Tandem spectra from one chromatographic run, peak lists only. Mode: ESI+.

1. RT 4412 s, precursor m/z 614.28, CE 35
249.28/0.17; 264.16/0.29; 305.47/0.16; 319.10/0.22; 323.29/0.19; 337.31/0.33; 368.56/0.21; 418.17/0.19; 425.90/0.15; 433.36/0.34; 437.12/0.17; 442.33/0.17; 482.14/0.25; 484.03/0.17; 497.24/0.20; 508.41/0.14; 540.28/0.17; 553.68/0.14; 568.71/0.35; 582.31/0.40; 595.84/1.00; 606.22/0.21

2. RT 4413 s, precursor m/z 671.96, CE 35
275.20/0.20; 309.13/0.51; 319.27/0.31; 327.59/0.28; 397.28/0.38; 409.16/0.28; 441.39/0.21; 453.29/0.20; 465.03/0.39; 545.69/0.44; 579.48/0.26; 581.08/0.25; 585.54/0.22; 610.02/0.43; 611.69/0.29; 625.74/0.21; 626.80/0.53; 635.35/0.29; 653.21/1.00; 654.34/0.45; 655.41/0.33; 672.20/0.23

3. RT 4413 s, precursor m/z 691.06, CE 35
253.09/0.64; 263.03/0.40; 277.52/0.50; 282.94/0.42; 305.00/0.41; 313.87/0.99; 350.22/0.32; 355.58/0.32; 372.15/0.33; 378.41/0.36; 397.11/0.59; 438.89/0.54; 501.24/1.00; 505.37/0.32; 549.13/0.57; 575.65/0.43; 589.55/0.34; 612.28/0.59; 617.49/0.52; 647.09/0.42; 656.18/0.31; 672.50/0.93

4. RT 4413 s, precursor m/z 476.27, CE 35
335.27/1.00; 458.26/0.05

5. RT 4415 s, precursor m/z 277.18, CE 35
235.11/1.00

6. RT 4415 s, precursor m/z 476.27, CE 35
335.28/1.00; 458.27/0.05

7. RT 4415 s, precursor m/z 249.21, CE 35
72.90/0.18; 96.88/0.47; 125.84/0.16; 141.10/0.16; 150.97/0.63; 156.81/0.43; 163.11/0.24; 172.96/1.00; 179.08/0.52; 185.40/0.35; 187.27/0.17; 189.14/0.34; 190.90/0.41; 194.22/0.33; 205.90/0.19; 207.24/0.28; 213.22/0.36; 219.17/0.25; 220.45/0.75; 228.28/0.68; 231.04/0.58; 234.33/0.56

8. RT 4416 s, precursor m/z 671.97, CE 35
265.24/0.54; 281.38/0.44; 362.45/0.37; 381.34/0.91; 389.37/0.33; 437.44/0.30; 461.66/0.32; 465.37/0.36; 470.64/0.32; 483.41/0.31; 497.35/0.54; 508.04/0.31; 525.29/0.65; 539.58/0.32; 541.40/0.31; 564.13/0.48; 614.13/0.34; 625.44/0.43; 628.02/0.52; 635.68/1.00; 653.08/0.62; 654.58/0.39

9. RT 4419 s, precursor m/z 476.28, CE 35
335.27/1.00; 458.20/0.05

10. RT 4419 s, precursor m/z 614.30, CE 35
190.84/0.19; 238.10/0.17; 253.24/0.16; 275.07/0.16; 281.14/0.17; 293.16/0.17; 294.32/0.22; 313.30/0.17; 344.36/0.18; 383.22/0.49; 386.02/0.18; 439.35/0.20; 440.31/0.30; 452.44/0.20; 554.39/0.17; 556.43/0.25; 579.35/0.16; 582.28/0.77; 583.90/0.17; 591.05/0.21; 593.26/0.30; 596.20/1.00

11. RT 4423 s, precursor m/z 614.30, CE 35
181.09/0.36; 184.12/0.23; 215.24/0.25; 286.24/0.38; 312.35/0.32; 339.90/0.21; 393.25/0.22; 405.46/0.32; 436.21/0.28; 505.94/0.29; 510.34/0.53; 526.38/0.24; 551.15/1.00; 553.75/0.75; 555.43/0.25; 565.22/0.23; 567.60/0.46; 572.63/0.32; 582.07/0.46; 595.32/0.59; 596.49/0.88; 597.48/0.26

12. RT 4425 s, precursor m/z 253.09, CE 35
101.72/0.03; 102.81/0.03; 107.82/0.04; 123.04/0.05; 128.90/0.03; 129.86/0.11; 150.91/1.00; 151.98/0.92; 152.95/0.07; 154.98/0.06; 167.99/0.05; 170.02/0.04; 176.09/0.03; 186.26/0.03; 195.00/0.03; 197.14/0.03; 198.14/0.08; 208.12/0.03; 226.10/0.15; 237.89/0.03; 239.12/0.33; 253.16/0.48

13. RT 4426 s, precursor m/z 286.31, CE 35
268.29/1.00; 286.33/0.03

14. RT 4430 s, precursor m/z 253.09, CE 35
77.74/0.03; 102.93/0.03; 104.77/0.04; 124.91/0.02; 129.00/0.12; 129.97/0.07; 150.92/1.00; 152.03/0.82; 152.83/0.06; 171.05/0.02; 180.06/0.03; 185.95/0.03; 190.23/0.02; 198.21/0.08; 206.09/0.04; 225.07/0.03; 226.02/0.13; 236.09/0.21; 238.32/0.08; 239.09/0.28; 240.18/0.02; 253.09/0.35

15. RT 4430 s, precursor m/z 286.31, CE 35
268.26/1.00; 269.08/0.03

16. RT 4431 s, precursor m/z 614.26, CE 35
207.15/0.13; 269.24/0.14; 306.55/0.16; 318.17/0.25; 335.45/0.11; 369.50/0.21; 397.33/0.15; 423.57/0.15; 469.71/0.16; 481.13/0.20; 484.20/0.12; 485.47/0.16; 486.53/0.17; 495.01/0.12; 501.27/0.14; 539.33/0.15; 540.65/0.21; 567.38/0.15; 577.96/0.45; 596.13/1.00; 597.24/0.33; 604.97/0.15

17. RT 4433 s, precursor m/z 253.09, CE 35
128.94/0.10; 129.90/0.13; 150.91/1.00; 151.97/0.80; 153.08/0.09; 153.96/0.03; 167.15/0.04; 167.90/0.04; 169.97/0.03; 179.09/0.04; 180.14/0.09; 186.05/0.06; 195.28/0.03; 198.13/0.08; 224.01/0.03; 225.16/0.05; 226.12/0.15; 236.07/0.05; 238.40/0.06; 239.09/0.24; 240.09/0.05; 253.08/0.71

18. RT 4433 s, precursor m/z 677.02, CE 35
257.47/0.42; 271.17/0.22; 279.18/0.26; 284.69/0.22; 295.23/0.35; 347.20/0.24; 383.31/0.31; 423.62/0.79; 455.42/0.28; 456.37/0.28; 471.42/0.24; 491.23/0.24; 497.41/0.27; 530.06/0.22; 542.40/0.22; 627.42/0.32; 631.10/0.62; 638.11/0.31; 641.22/0.59; 654.07/0.27; 657.67/0.39; 659.17/1.00

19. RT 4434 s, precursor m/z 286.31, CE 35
268.30/1.00

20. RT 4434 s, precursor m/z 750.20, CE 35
253.08/0.22; 329.55/0.32; 401.10/0.20; 433.36/0.20; 435.03/0.44; 445.21/0.20; 465.28/0.29; 487.56/0.27; 503.49/0.23; 580.70/0.30; 619.03/0.32; 645.85/0.51; 646.93/0.20; 658.29/0.42; 659.82/0.40; 675.41/0.38; 680.81/0.40; 695.21/0.40; 706.45/0.30; 717.31/0.24; 731.27/0.47; 732.03/1.00

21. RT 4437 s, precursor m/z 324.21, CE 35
212.00/0.03; 268.14/1.00

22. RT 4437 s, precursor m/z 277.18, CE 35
235.12/1.00

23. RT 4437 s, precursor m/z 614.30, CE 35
223.06/0.22; 283.20/0.23; 307.35/0.32; 381.16/0.29; 405.31/0.38; 413.16/0.23; 417.05/0.22; 441.31/0.29; 481.28/0.22; 486.31/0.51; 497.32/0.29; 501.59/0.42; 525.12/0.43; 526.41/0.27; 549.85/0.31; 555.52/0.43; 559.63/0.44; 576.27/0.27; 579.90/0.51; 591.68/0.32; 596.12/1.00; 597.42/0.81

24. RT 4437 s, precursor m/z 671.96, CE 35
255.06/0.18; 265.04/0.19; 296.22/0.29; 327.20/0.15; 381.07/0.24; 435.10/0.16; 441.51/0.20; 456.31/0.27; 465.17/0.22; 485.60/0.30; 497.75/0.46; 513.64/0.17; 585.48/0.13; 597.17/0.69; 611.59/0.28; 613.11/0.24; 619.58/0.22; 630.53/0.23; 635.22/0.25; 641.51/0.23; 653.31/1.00; 654.63/0.65

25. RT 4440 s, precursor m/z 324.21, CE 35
212.08/0.03; 268.14/1.00

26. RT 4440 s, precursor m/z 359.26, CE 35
132.90/0.02; 196.87/0.02; 227.03/0.02; 247.23/0.06; 251.32/0.04; 265.38/0.03; 269.25/0.07; 270.86/0.04; 275.33/0.02; 303.29/0.02; 313.23/0.04; 315.11/0.07; 323.23/0.07; 341.19/1.00; 341.95/0.06; 350.36/0.02

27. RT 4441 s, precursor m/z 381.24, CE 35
192.92/0.02; 249.07/0.03; 291.03/0.04; 293.25/0.03; 305.20/0.02; 307.22/0.02; 311.30/0.07; 321.12/0.03; 323.24/0.06; 328.32/0.13; 329.37/0.08; 335.28/0.03; 346.28/0.32; 347.43/0.06; 363.30/1.00; 364.41/0.20

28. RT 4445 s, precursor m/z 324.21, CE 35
212.09/0.03; 268.16/1.00

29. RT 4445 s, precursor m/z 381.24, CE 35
209.08/0.02; 267.20/0.02; 293.23/0.02; 321.22/0.03; 323.30/0.04; 328.31/0.09; 329.28/0.05; 346.25/0.28; 347.39/0.03; 363.25/1.00; 364.28/0.17

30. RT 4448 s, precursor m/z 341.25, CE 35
307.26/0.03; 325.21/1.00

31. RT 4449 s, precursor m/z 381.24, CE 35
311.18/0.03; 321.32/0.03; 328.29/0.05; 329.24/0.06; 346.29/0.14; 362.69/0.06; 363.30/1.00; 364.41/0.13

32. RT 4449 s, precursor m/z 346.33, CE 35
117.92/0.03; 122.02/0.09; 266.39/0.02; 284.38/0.04; 298.30/1.00; 310.24/0.10; 328.34/0.57; 329.31/0.03

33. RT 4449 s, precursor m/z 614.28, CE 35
193.07/0.28; 216.03/0.21; 254.00/0.22; 277.05/0.19; 292.15/0.26; 310.95/0.20; 323.56/0.36; 335.26/0.21; 340.15/0.20; 354.31/0.30; 415.25/0.26; 464.83/0.22; 481.78/0.28; 524.06/0.19; 526.57/0.23; 577.68/0.45; 587.17/0.27; 591.81/0.33; 595.22/0.18; 596.16/1.00; 597.40/0.50; 605.16/0.19

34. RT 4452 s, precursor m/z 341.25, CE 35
307.19/0.03; 324.25/0.03; 325.27/1.00

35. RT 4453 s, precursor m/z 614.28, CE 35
210.98/0.35; 285.59/0.29; 322.80/0.52; 337.38/0.31; 393.34/0.36; 438.29/0.31; 440.21/0.52; 468.26/0.57; 470.91/0.32; 481.65/0.29; 492.54/0.48; 516.31/0.30; 517.19/0.33; 538.40/0.77; 550.37/0.94; 555.64/0.40; 576.14/0.80; 579.88/0.39; 593.49/0.31; 595.40/0.48; 596.22/1.00; 597.33/0.34

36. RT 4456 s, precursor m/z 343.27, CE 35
307.29/0.03; 325.22/1.00

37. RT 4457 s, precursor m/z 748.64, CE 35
328.11/0.51; 347.31/0.18; 356.23/0.16; 375.38/0.24; 416.99/0.25; 424.24/0.30; 488.49/0.15; 521.87/0.44; 533.68/0.26; 589.94/0.25; 591.70/0.19; 610.16/0.22; 621.47/0.33; 689.97/0.22; 694.60/0.22; 702.29/0.33; 711.48/0.49; 712.10/0.39; 720.11/0.52; 730.15/1.00; 731.00/0.32; 740.77/0.64

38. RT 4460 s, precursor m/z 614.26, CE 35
261.21/0.20; 281.09/0.38; 315.36/0.30; 354.62/0.61; 385.42/0.29; 389.50/0.29; 412.21/0.56; 415.09/0.23; 423.41/0.30; 426.27/0.37; 465.62/0.21; 469.24/0.19; 517.12/0.36; 529.62/0.54; 554.43/0.24; 568.53/0.50; 570.23/0.27; 577.01/0.31; 581.38/0.35; 585.62/0.22; 596.36/1.00; 597.45/0.63

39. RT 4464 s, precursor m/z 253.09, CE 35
102.90/0.05; 128.87/0.13; 129.93/0.14; 135.00/0.05; 146.98/0.07; 150.99/1.00; 151.93/0.96; 153.05/0.06; 158.12/0.08; 168.06/0.05; 172.00/0.11; 180.21/0.06; 186.15/0.06; 191.12/0.05; 198.13/0.07; 206.09/0.07; 212.13/0.09; 218.24/0.05; 225.92/0.21; 236.10/0.25; 239.15/0.26; 253.18/0.35

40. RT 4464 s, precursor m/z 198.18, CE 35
68.94/0.38; 70.80/0.18; 71.86/0.26; 78.94/0.18; 80.91/0.53; 82.92/1.00; 84.91/0.13; 85.97/0.21; 92.88/0.31; 94.87/0.50; 96.95/0.81; 99.97/0.31; 106.89/0.60; 109.06/0.21; 110.97/0.64; 114.02/0.31; 120.97/0.63; 125.02/0.18; 128.04/0.26; 156.12/0.18; 163.08/0.17; 180.06/0.26

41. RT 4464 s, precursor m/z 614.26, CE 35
234.87/0.34; 247.25/0.51; 254.17/0.34; 310.20/0.31; 312.84/0.32; 320.98/0.40; 381.02/0.30; 425.51/0.69; 428.92/0.54; 524.39/0.41; 549.55/0.38; 554.81/0.36; 562.83/0.29; 567.77/0.52; 577.72/0.40; 579.54/0.45; 581.61/0.78; 582.47/0.35; 592.78/0.72; 595.24/1.00; 596.00/0.88; 596.64/0.90

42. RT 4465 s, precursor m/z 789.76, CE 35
373.50/0.27; 377.42/0.31; 378.23/0.27; 391.35/0.59; 404.12/0.64; 417.38/0.33; 441.25/0.57; 451.51/0.54; 541.25/0.89; 549.70/0.29; 557.48/1.00; 559.14/0.30; 611.43/0.75; 615.66/0.23; 659.44/0.49; 701.67/0.31; 715.46/0.33; 735.86/0.26; 743.83/0.36; 751.99/0.40; 769.29/0.73; 771.91/0.75

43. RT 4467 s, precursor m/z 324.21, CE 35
212.10/0.03; 268.12/1.00

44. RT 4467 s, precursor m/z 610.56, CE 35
329.37/0.28; 354.50/0.60; 366.70/0.31; 383.24/0.26; 423.05/0.34; 430.45/0.42; 464.78/0.25; 476.42/0.54; 535.23/0.41; 539.59/0.25; 547.14/0.35; 550.80/0.84; 552.32/0.59; 554.82/0.52; 563.84/0.39; 565.78/0.30; 567.54/0.80; 574.68/0.47; 591.63/0.20; 592.33/0.82; 593.15/1.00; 601.30/0.42

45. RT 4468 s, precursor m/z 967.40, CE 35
367.45/0.37; 481.33/0.44; 577.51/0.47; 687.40/1.00; 689.47/0.40; 707.35/0.88; 724.28/0.23; 837.41/0.25; 862.47/0.33; 917.59/0.15; 923.81/0.54; 948.69/0.86; 949.71/0.48

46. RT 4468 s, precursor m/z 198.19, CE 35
68.90/0.49; 70.92/0.11; 71.89/0.16; 78.99/0.14; 80.90/0.40; 82.84/0.75; 84.80/0.13; 85.98/0.13; 92.95/0.37; 94.91/0.41; 96.92/1.00; 99.89/0.25; 106.92/0.43; 108.97/0.17; 110.93/0.31; 114.00/0.28; 120.93/0.41; 124.93/0.16; 127.96/0.21; 134.94/0.17; 156.08/0.11; 180.07/0.19

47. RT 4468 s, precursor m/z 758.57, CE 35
340.68/0.35; 352.32/0.19; 398.35/0.40; 414.21/0.48; 422.04/1.00; 478.45/0.43; 493.30/0.85; 502.86/0.40; 505.52/0.45; 506.81/0.33; 529.16/0.40; 534.47/0.20; 535.24/0.62; 540.21/0.40; 568.67/0.37; 611.10/0.55; 642.38/0.72; 674.70/0.83; 722.02/0.72; 740.31/0.69; 749.67/0.46; 758.65/0.39

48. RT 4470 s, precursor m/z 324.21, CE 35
212.02/0.04; 268.16/1.00

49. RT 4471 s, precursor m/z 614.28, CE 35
236.96/0.30; 283.35/0.16; 290.89/0.21; 385.33/0.20; 410.63/0.17; 442.28/0.19; 448.26/0.21; 469.96/0.24; 481.40/0.17; 518.25/0.18; 524.23/0.17; 538.02/0.21; 540.69/0.35; 554.04/0.40; 555.46/0.17; 565.32/0.19; 567.77/0.70; 572.39/0.34; 587.14/0.18; 590.55/0.41; 596.09/1.00; 597.41/0.67

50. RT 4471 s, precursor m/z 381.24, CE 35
223.00/0.02; 290.91/0.03; 293.17/0.05; 308.30/0.03; 321.31/0.03; 323.20/0.06; 346.37/0.03; 363.23/1.00; 364.40/0.04

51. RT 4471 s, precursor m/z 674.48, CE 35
247.23/0.12; 255.31/0.09; 269.33/0.20; 290.99/0.16; 311.18/0.15; 315.48/0.19; 384.45/0.23; 428.28/0.16; 464.28/0.17; 487.95/0.09; 499.65/0.28; 523.95/0.12; 559.46/0.13; 573.17/0.12; 592.39/0.20; 602.55/0.17; 612.62/0.08; 649.90/0.36; 656.35/1.00; 657.10/0.14; 663.60/0.23; 665.21/0.12

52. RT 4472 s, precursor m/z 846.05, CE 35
278.24/0.23; 309.11/0.17; 361.05/0.23; 408.99/0.55; 458.24/0.32; 475.11/0.23; 507.32/0.42; 508.08/0.47; 509.25/0.40; 565.38/0.22; 567.56/0.41; 638.37/0.16; 655.11/0.65; 660.75/0.14; 713.53/0.57; 753.43/0.61; 785.53/0.80; 786.97/0.51; 787.64/0.14; 807.56/0.35; 818.20/1.00; 827.62/0.48

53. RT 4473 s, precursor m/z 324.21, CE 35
212.09/0.03; 268.16/1.00

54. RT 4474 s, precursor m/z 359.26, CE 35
135.16/0.04; 137.07/0.04; 151.13/0.03; 164.98/0.04; 191.02/0.02; 227.26/0.02; 251.27/0.11; 255.19/0.06; 265.30/0.04; 269.28/0.15; 270.37/0.04; 271.00/0.06; 275.31/0.03; 285.14/0.09; 315.30/0.04; 317.05/0.02; 323.31/0.16; 341.29/1.00; 350.29/0.07

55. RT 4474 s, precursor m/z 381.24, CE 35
223.10/0.02; 280.98/0.02; 290.85/0.04; 293.21/0.02; 321.20/0.03; 323.32/0.04; 328.33/0.02; 337.17/0.03; 363.22/1.00; 364.38/0.06

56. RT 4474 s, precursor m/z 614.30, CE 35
236.02/0.25; 251.22/0.18; 302.02/0.26; 311.84/0.35; 341.42/0.27; 344.30/0.16; 368.63/0.29; 373.30/0.21; 378.26/0.19; 381.16/0.56; 425.32/0.22; 455.23/0.33; 474.32/0.18; 484.32/0.24; 526.47/0.19; 533.31/0.21; 567.88/0.51; 587.27/0.42; 590.61/0.16; 596.12/1.00; 597.31/0.49; 604.72/0.20

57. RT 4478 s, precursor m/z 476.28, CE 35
243.24/0.03; 261.27/0.04; 317.53/0.03; 335.29/0.74; 415.29/0.09; 433.36/0.03; 434.98/0.02; 440.30/0.02; 458.21/1.00; 459.17/0.07; 476.06/0.03

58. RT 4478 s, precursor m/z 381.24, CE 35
267.21/0.02; 293.22/0.03; 321.33/0.04; 323.00/0.04; 339.94/0.03; 345.32/0.02; 363.22/1.00; 364.29/0.07

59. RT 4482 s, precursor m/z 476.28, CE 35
243.31/0.05; 261.12/0.10; 304.16/0.03; 335.31/0.96; 415.28/0.12; 444.32/0.02; 458.24/1.00; 459.32/0.04

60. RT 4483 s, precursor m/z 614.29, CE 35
210.31/0.19; 240.29/0.21; 278.48/0.21; 322.39/0.24; 323.17/0.14; 349.32/0.32; 393.13/0.31; 414.49/0.12; 415.29/0.15; 425.48/0.19; 441.20/0.13; 466.63/0.21; 513.23/0.14; 523.91/0.58; 524.98/0.20; 533.00/0.13; 567.47/0.19; 568.94/0.26; 576.35/0.29; 581.38/0.18; 596.14/1.00; 598.51/0.26

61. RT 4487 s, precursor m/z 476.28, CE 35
243.31/0.03; 261.28/0.06; 317.46/0.02; 335.24/0.71; 415.30/0.14; 433.06/0.03; 458.21/1.00; 459.28/0.03

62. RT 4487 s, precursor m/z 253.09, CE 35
109.98/0.05; 129.02/0.10; 130.00/0.08; 150.92/1.00; 152.06/0.90; 170.07/0.07; 176.07/0.16; 180.07/0.07; 183.20/0.05; 184.00/0.09; 186.09/0.07; 194.20/0.06; 195.04/0.04; 198.14/0.08; 218.11/0.06; 225.37/0.12; 226.21/0.21; 236.07/0.22; 238.10/0.05; 239.11/0.23; 240.08/0.05; 253.08/0.66

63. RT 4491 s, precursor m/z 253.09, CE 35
105.89/0.03; 110.10/0.03; 128.88/0.07; 129.79/0.10; 150.87/1.00; 151.96/0.73; 153.07/0.09; 155.38/0.03; 170.14/0.04; 186.19/0.07; 188.18/0.04; 195.12/0.03; 198.06/0.12; 206.15/0.04; 210.09/0.03; 211.97/0.07; 223.13/0.03; 226.06/0.14; 235.96/0.26; 238.12/0.04; 239.06/0.22; 253.14/0.30

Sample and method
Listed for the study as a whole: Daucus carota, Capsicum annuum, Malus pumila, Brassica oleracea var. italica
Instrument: LTQ-FT (Thermo Fisher Scientific)
This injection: organism: Vitis sp.; isolate: KDRI2022_SE62_KP007; tissue: flesh of fruit
Project: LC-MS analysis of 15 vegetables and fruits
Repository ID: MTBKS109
